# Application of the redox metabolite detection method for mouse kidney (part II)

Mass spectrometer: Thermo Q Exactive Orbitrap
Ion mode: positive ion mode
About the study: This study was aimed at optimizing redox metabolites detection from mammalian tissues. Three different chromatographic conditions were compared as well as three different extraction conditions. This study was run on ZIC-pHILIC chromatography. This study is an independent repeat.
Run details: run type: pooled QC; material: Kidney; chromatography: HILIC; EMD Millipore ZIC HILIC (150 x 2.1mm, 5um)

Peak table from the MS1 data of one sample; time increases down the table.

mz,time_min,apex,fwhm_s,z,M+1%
211.069,6.20,1.5e5,22,-,-
358.980,6.20,9.0e4,128,-,-
243.053,6.20,8.5e4,9,-,-
244.190,6.20,7.5e4,54,-,-
244.932,6.20,6.8e4,102,-,-
249.060,6.20,5.8e4,13,-,-
389.058,6.20,5.5e4,13,-,-
464.144,6.20,5.2e4,30,-,-
237.169,6.20,3.9e4,9,-,-
189.039,6.23,8.7e4,16,-,-
206.066,6.23,7.8e4,40,-,-
120.055,6.23,7.5e4,24,-,-
492.453,6.23,6.8e4,18,-,-
230.175,6.23,6.5e4,39,-,-
222.112,6.23,6.2e4,28,-,-
217.191,6.23,6.1e4,36,-,-
506.053,6.25,2.0e5,18,-,-
218.138,6.25,1.5e5,24,-,-
359.144,6.25,1.3e5,21,-,-
532.384,6.25,1.1e5,43,-,-
233.003,6.25,7.5e4,19,-,-
212.164,6.25,7.1e4,9,-,-
573.491,6.25,6.6e4,36,-,-
121.966,6.25,6.6e4,96,-,-
148.025,6.25,5.5e4,136,-,-
300.201,6.25,5.2e4,103,-,-
194.154,6.25,4.4e4,66,-,-
457.158,6.25,3.0e4,10,-,-
192.050,6.28,3.1e5,49,-,-
481.058,6.28,2.9e5,19,1,22
387.176,6.28,1.5e5,21,-,-
210.061,6.28,1.1e5,36,-,-
135.080,6.28,7.8e4,91,-,-
312.167,6.28,6.5e4,129,-,-
156.138,6.28,6.3e4,100,-,-
521.381,6.28,6.1e4,18,-,-
361.015,6.28,5.9e4,13,-,-
406.208,6.28,5.7e4,9,-,-
468.389,6.28,5.6e4,48,-,-
316.175,6.30,8.4e4,19,-,-
205.047,6.30,6.1e4,57,-,-
179.064,6.30,5.6e4,99,-,-
306.300,6.30,5.0e4,103,-,-
143.154,6.30,4.5e4,23,-,-
290.268,6.30,4.2e4,21,-,-
318.191,6.30,4.0e4,7,-,-
158.081,6.30,3.8e4,33,-,-
286.139,6.33,5.5e4,8,-,-
256.175,6.33,5.1e4,54,-,-
117.959,6.33,4.5e4,100,-,-
209.165,6.33,3.6e4,18,-,-
339.058,6.35,2.2e5,19,-,-
236.998,6.35,7.5e4,27,-,-
238.092,6.35,5.4e4,31,-,-
165.113,6.35,4.0e4,63,-,-
203.102,6.38,2.0e5,19,-,-
361.040,6.38,4.7e4,18,-,-
142.086,6.38,2.9e4,8,-,-
203.139,6.40,4.7e4,9,-,-
169.086,6.40,3.6e4,13,-,-
758.220,6.40,3.4e4,16,-,-
215.164,6.40,3.2e4,48,-,-
423.197,6.43,1.1e5,21,-,-
178.986,6.43,4.9e4,97,-,-
173.042,6.43,4.5e4,18,-,-
176.128,6.45,7.9e4,24,-,-
431.384,6.45,4.7e4,42,-,-
424.363,6.45,4.7e4,43,-,-
234.149,6.45,3.6e4,21,-,-
119.016,6.48,1.1e5,20,-,-
249.101,6.48,1.1e5,97,-,-
231.000,6.48,9.9e4,20,-,-
162.112,6.48,5.1e4,33,-,-
201.087,6.48,4.8e4,25,-,-
876.799,6.48,3.9e4,52,-,-
210.112,6.48,3.9e4,34,-,-
312.228,6.48,3.4e4,17,-,-
258.108,6.48,3.3e4,15,-,-
229.235,6.48,3.3e4,23,-,-
312.362,6.48,3.0e4,11,-,-
114.066,6.48,2.9e4,12,-,-
209.018,6.50,1.9e5,20,-,-
164.092,6.50,3.8e4,18,-,-
185.117,6.50,3.7e4,31,-,-
334.974,6.50,3.4e4,9,-,-
286.212,6.53,5.2e4,60,-,-
838.163,6.53,4.6e4,17,-,-
244.092,6.55,2.3e5,21,-,-
186.076,6.55,1.9e5,22,-,-
232.094,6.55,1.0e5,18,-,-
168.065,6.55,4.7e4,45,-,-
600.519,6.55,3.6e4,12,-,-
151.012,6.55,3.3e4,19,-,-
129.091,6.55,3.1e4,20,-,-
198.087,6.55,2.8e4,12,-,-
267.155,6.58,1.9e5,20,-,-
131.162,6.58,1.5e5,57,-,-
508.275,6.58,1.3e5,17,1,31
295.128,6.58,1.3e5,28,-,-
191.102,6.58,1.3e5,24,-,-
